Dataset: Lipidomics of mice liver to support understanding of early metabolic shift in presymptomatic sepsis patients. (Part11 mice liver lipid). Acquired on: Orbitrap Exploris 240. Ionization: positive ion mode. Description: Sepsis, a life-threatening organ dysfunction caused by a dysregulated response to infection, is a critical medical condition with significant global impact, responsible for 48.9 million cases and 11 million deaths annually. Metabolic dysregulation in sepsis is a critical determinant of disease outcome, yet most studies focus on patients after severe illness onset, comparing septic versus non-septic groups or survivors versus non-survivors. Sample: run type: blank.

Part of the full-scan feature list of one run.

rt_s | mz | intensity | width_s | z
432 | 761.200 | 6.0e4 | 7 | 1
432 | 760.201 | 5.8e4 | 6 | -
432 | 726.036 | 5.7e4 | 5 | -
432 | 662.833 | 4.8e4 | 29 | -
433 | 1069.125 | 6.2e4 | 11 | -
433 | 733.207 | 4.8e4 | 14 | -
434 | 767.397 | 5.9e4 | 4 | -
435 | 767.563 | 5.9e4 | 28 | -
435 | 784.242 | 5.5e4 | 21 | -
436 | 750.385 | 4.8e4 | 20 | -
438 | 760.230 | 5.6e4 | 14 | -
440 | 821.115 | 7.3e4 | 8 | -
440 | 820.862 | 6.1e4 | 22 | -
440 | 776.903 | 5.0e4 | 25 | -
440 | 842.782 | 4.8e4 | 10 | -
441 | 767.397 | 4.9e4 | 12 | -
442 | 821.364 | 6.0e4 | 29 | -
442 | 818.595 | 5.9e4 | 31 | -
442 | 721.206 | 4.8e4 | 10 | -
443 | 801.420 | 4.8e4 | 9 | -
444 | 801.253 | 5.0e4 | 18 | -
445 | 808.590 | 4.9e4 | 19 | -
445 | 760.549 | 4.8e4 | 11 | -
447 | 745.547 | 5.7e4 | 7 | -
449 | 718.529 | 5.4e4 | 31 | -
450 | 733.544 | 5.6e4 | 38 | -
450 | 793.915 | 5.0e4 | 13 | 3
451 | 1088.473 | 5.1e4 | 26 | -
451 | 818.266 | 5.2e4 | 6 | -
452 | 762.199 | 2.2e5 | 15 | 1
453 | 777.574 | 5.0e4 | 13 | -
455 | 764.198 | 5.0e4 | 15 | -
455 | 759.897 | 5.8e4 | 20 | -
455 | 718.813 | 4.8e4 | 11 | -
457 | 835.621 | 6.3e4 | 25 | -
457 | 786.575 | 4.6e4 | 31 | -
459 | 758.569 | 5.5e4 | 14 | -
460 | 835.443 | 5.5e4 | 9 | -
464 | 835.373 | 5.4e4 | 27 | 2
465 | 769.565 | 4.7e4 | 18 | -
470 | 640.587 | 5.9e4 | 15 | -
470 | 849.631 | 5.6e4 | 15 | -
470 | 803.755 | 4.8e4 | 18 | -
474 | 739.887 | 4.9e4 | 64 | -
476 | 847.619 | 5.2e4 | 10 | -
478 | 749.547 | 5.8e4 | 5 | -
478 | 301.142 | 4.9e4 | 121 | -
479 | 551.345 | 4.7e4 | 38 | -
480 | 735.538 | 5.6e4 | 27 | -
482 | 952.301 | 1.0e5 | 9 | 1
482 | 778.915 | 5.4e4 | 11 | -
482 | 731.535 | 5.9e4 | 18 | -
482 | 499.816 | 5.1e4 | 25 | -
483 | 356.849 | 6.5e4 | 232 | -
483 | 779.407 | 6.1e4 | 15 | -
483 | 691.506 | 4.8e4 | 7 | -
484 | 850.135 | 6.9e4 | 15 | -
484 | 820.603 | 6.3e4 | 27 | -
484 | 685.204 | 5.1e4 | 308 | -
484 | 719.537 | 4.6e4 | 4 | -
484 | 740.552 | 4.7e4 | 8 | -
485 | 714.382 | 8.2e4 | 7 | -
485 | 294.878 | 8.0e4 | 12 | -
485 | 849.884 | 6.3e4 | 17 | -
485 | 300.916 | 6.0e4 | 18 | -
485 | 681.845 | 5.4e4 | 25 | 3
486 | 762.225 | 5.4e4 | 9 | 3
486 | 803.588 | 5.1e4 | 42 | 3
486 | 535.335 | 8.5e4 | 20 | -
486 | 477.301 | 7.3e4 | 20 | -
486 | 714.525 | 6.5e4 | 9 | -
486 | 730.535 | 5.9e4 | 14 | -
486 | 818.277 | 5.8e4 | 4 | -
486 | 672.491 | 5.1e4 | 18 | -
486 | 665.499 | 5.0e4 | 38 | -
487 | 791.569 | 8.7e4 | 8 | 1
487 | 728.820 | 6.7e4 | 8 | -
487 | 789.246 | 5.7e4 | 7 | -
487 | 1146.850 | 5.1e4 | 9 | -
487 | 767.563 | 4.9e4 | 12 | -
487 | 604.455 | 4.9e4 | 11 | -
487 | 652.412 | 4.9e4 | 16 | -
487 | 328.176 | 4.7e4 | 24 | -
488 | 905.553 | 1.0e5 | 8 | -
488 | 772.067 | 7.6e4 | 5 | -
488 | 798.594 | 6.3e4 | 9 | -
488 | 617.384 | 5.2e4 | 11 | 2
488 | 837.565 | 1.4e5 | 10 | 1
488 | 778.915 | 7.6e4 | 6 | 3
488 | 741.543 | 6.2e4 | 8 | -
488 | 827.536 | 5.8e4 | 4 | -
488 | 806.092 | 5.7e4 | 23 | -
488 | 735.538 | 5.3e4 | 14 | -
488 | 973.540 | 4.9e4 | 9 | -
489 | 701.860 | 6.2e4 | 5 | -
489 | 734.527 | 5.9e4 | 22 | -
489 | 529.332 | 5.4e4 | 14 | -
489 | 731.205 | 4.9e4 | 7 | -
490 | 694.519 | 8.9e4 | 9 | 2
490 | 609.881 | 6.3e4 | 5 | -
490 | 760.224 | 6.0e4 | 46 | -
490 | 926.688 | 5.3e4 | 14 | -
490 | 906.556 | 5.1e4 | 5 | -
490 | 666.001 | 4.9e4 | 20 | -
490 | 203.086 | 1.3e5 | 9 | -
490 | 864.642 | 8.9e4 | 7 | -
490 | 662.832 | 8.5e4 | 14 | -
490 | 843.583 | 7.0e4 | 9 | -
490 | 739.887 | 6.9e4 | 5 | 1
490 | 740.553 | 6.2e4 | 4 | -
490 | 557.849 | 4.9e4 | 9 | -
490 | 751.601 | 4.6e4 | 5 | -
491 | 864.394 | 6.5e4 | 13 | 2
492 | 695.323 | 6.2e4 | 7 | -
492 | 771.735 | 5.3e4 | 3 | -
492 | 805.924 | 5.2e4 | 10 | -
492 | 772.566 | 5.1e4 | 5 | -
492 | 286.926 | 7.9e4 | 186 | -
492 | 203.081 | 7.5e4 | 16 | -
492 | 745.547 | 5.5e4 | 22 | -
492 | 755.980 | 5.4e4 | 4 | -
492 | 764.896 | 5.4e4 | 10 | -
492 | 953.580 | 4.9e4 | 8 | -
494 | 764.562 | 5.3e4 | 15 | -
494 | 624.138 | 4.8e4 | 13 | -
498 | 716.521 | 5.1e4 | 13 | -
499 | 791.584 | 4.8e4 | 7 | -
500 | 830.608 | 4.9e4 | 6 | -
509 | 878.905 | 5.4e4 | 32 | -
515 | 424.839 | 9.0e4 | 4 | -
515 | 469.799 | 8.6e4 | 5 | -
517 | 706.731 | 5.6e4 | 9 | -
519 | 266.927 | 6.7e4 | 598 | -
525 | 791.587 | 5.2e4 | 38 | -
525 | 733.547 | 5.0e4 | 47 | -
526 | 711.566 | 1.4e5 | 10 | 1
533 | 893.665 | 5.3e4 | 31 | 1
534 | 701.861 | 4.8e4 | 24 | -
546 | 908.177 | 4.6e4 | 29 | -
548 | 744.260 | 8.5e4 | 12 | 1
549 | 272.876 | 9.0e4 | 575 | -
552 | 511.355 | 5.0e4 | 9 | -
553 | 532.473 | 1.5e5 | 9 | 1
559 | 907.925 | 6.3e4 | 19 | -
561 | 835.221 | 5.1e4 | 11 | -
562 | 834.218 | 5.7e4 | 10 | -
563 | 836.218 | 5.3e4 | 15 | -
567 | 776.571 | 5.1e4 | 31 | -
568 | 741.553 | 4.7e4 | 9 | -
569 | 818.279 | 1.1e5 | 11 | 1
570 | 674.290 | 5.1e4 | 9 | -
571 | 690.264 | 1.5e5 | 9 | -
571 | 820.278 | 7.1e4 | 9 | -
571 | 922.685 | 5.0e4 | 22 | -
573 | 691.266 | 5.6e4 | 9 | -
574 | 788.232 | 9.6e4 | 10 | -
575 | 789.234 | 8.3e4 | 11 | 1
581 | 735.535 | 4.7e4 | 23 | -
583 | 759.901 | 4.7e4 | 49 | -
585 | 682.180 | 5.7e4 | 15 | -
591 | 362.866 | 4.9e4 | 196 | -
597 | 791.586 | 4.7e4 | 19 | -
600 | 936.947 | 5.1e4 | 18 | 2
601 | 745.547 | 4.9e4 | 5 | -
602 | 836.218 | 8.2e4 | 21 | -
602 | 681.846 | 5.1e4 | 15 | -
605 | 835.220 | 9.5e4 | 22 | -
605 | 662.832 | 4.9e4 | 24 | -
605 | 718.530 | 4.6e4 | 7 | -
607 | 721.207 | 5.4e4 | 8 | -
607 | 724.536 | 1.6e5 | 3 | -
607 | 834.219 | 1.3e5 | 23 | -
607 | 720.538 | 9.1e4 | 9 | -
607 | 781.583 | 9.1e4 | 6 | -
607 | 636.479 | 8.7e4 | 6 | -
607 | 810.602 | 8.6e4 | 7 | -
607 | 307.950 | 8.6e4 | 4 | -
607 | 762.558 | 8.3e4 | 5 | -
607 | 701.192 | 7.9e4 | 5 | 3
607 | 601.374 | 7.7e4 | 6 | -
607 | 659.481 | 7.3e4 | 3 | -
607 | 631.393 | 7.2e4 | 20 | -
607 | 856.306 | 6.9e4 | 6 | -
607 | 991.736 | 6.9e4 | 6 | -
607 | 469.799 | 6.6e4 | 3 | -
607 | 782.573 | 6.4e4 | 6 | -
607 | 551.345 | 6.3e4 | 11 | -
607 | 817.609 | 6.2e4 | 7 | -
607 | 687.506 | 6.1e4 | 4 | -
607 | 578.437 | 5.9e4 | 9 | -
607 | 836.957 | 5.7e4 | 26 | -
607 | 300.202 | 5.7e4 | 9 | -
607 | 778.580 | 5.6e4 | 9 | 3
607 | 252.159 | 5.5e4 | 5 | -
607 | 464.374 | 5.4e4 | 8 | -
607 | 837.218 | 5.4e4 | 18 | -
607 | 937.197 | 5.2e4 | 26 | -
607 | 246.243 | 5.1e4 | 25 | -
607 | 716.521 | 5.0e4 | 14 | -
607 | 777.477 | 4.9e4 | 7 | -
